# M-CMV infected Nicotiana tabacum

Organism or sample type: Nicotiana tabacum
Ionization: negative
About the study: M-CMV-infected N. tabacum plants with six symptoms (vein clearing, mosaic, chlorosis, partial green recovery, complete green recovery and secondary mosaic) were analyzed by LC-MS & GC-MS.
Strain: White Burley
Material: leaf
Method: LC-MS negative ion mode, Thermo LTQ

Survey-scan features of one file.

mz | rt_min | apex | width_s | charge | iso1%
456.4 | 3.81 | 8.5e2 | 5 | - | -
377.1 | 3.81 | 7.0e2 | 9 | - | -
857.2 | 3.82 | 4.2e3 | 2 | 1 | 50
873.1 | 3.82 | 1.6e3 | 2 | - | -
417.2 | 3.82 | 1.5e3 | 2 | - | -
825.4 | 3.82 | 9.7e2 | 2 | - | -
879.2 | 3.82 | 8.5e2 | 3 | - | -
534.5 | 3.82 | 8.1e2 | 7 | - | -
880.1 | 3.82 | 7.9e2 | 5 | - | -
441.2 | 3.82 | 6.5e2 | 7 | - | -
319.5 | 3.82 | 6.5e2 | 15 | - | -
869.1 | 3.82 | 6.0e2 | 6 | - | -
266.4 | 3.82 | 5.9e2 | 10 | - | -
803.3 | 3.83 | 2.7e3 | 3 | - | -
652.1 | 3.83 | 1.7e3 | 4 | - | -
686.3 | 3.83 | 1.6e3 | 2 | - | -
685.4 | 3.83 | 1.4e3 | 4 | - | -
636.5 | 3.83 | 1.7e3 | 2 | 1 | 29
339.2 | 3.83 | 1.3e3 | 3 | 1 | 38
257.2 | 3.83 | 7.5e2 | 7 | - | -
745.2 | 3.84 | 7.3e2 | 18 | - | -
701.5 | 3.84 | 6.6e2 | 7 | 1 | 58
631.3 | 3.84 | 6.0e2 | 3 | - | -
677.3 | 3.84 | 5.7e2 | 5 | 1 | 68
655.4 | 3.84 | 5.7e2 | 3 | - | -
467.2 | 3.85 | 2.9e3 | 7 | 1 | 38
793.5 | 3.85 | 2.3e3 | 2 | 1 | 49
632.5 | 3.85 | 1.1e3 | 3 | 1 | 64
368.5 | 3.85 | 9.8e2 | 4 | - | -
743.6 | 3.85 | 9.4e2 | 4 | - | -
513.2 | 3.85 | 8.0e2 | 23 | - | -
446.8 | 3.85 | 7.7e2 | 4 | - | -
559.3 | 3.85 | 6.8e2 | 6 | - | -
679.0 | 3.85 | 6.3e2 | 5 | - | -
391.2 | 3.86 | 2.6e3 | 2 | 1 | 19
301.3 | 3.86 | 2.1e3 | 2 | - | -
405.3 | 3.86 | 1.9e3 | 3 | - | -
527.3 | 3.86 | 1.7e3 | 2 | 1 | 37
432.1 | 3.86 | 1.5e3 | 2 | - | -
743.4 | 3.86 | 1.4e3 | 2 | - | -
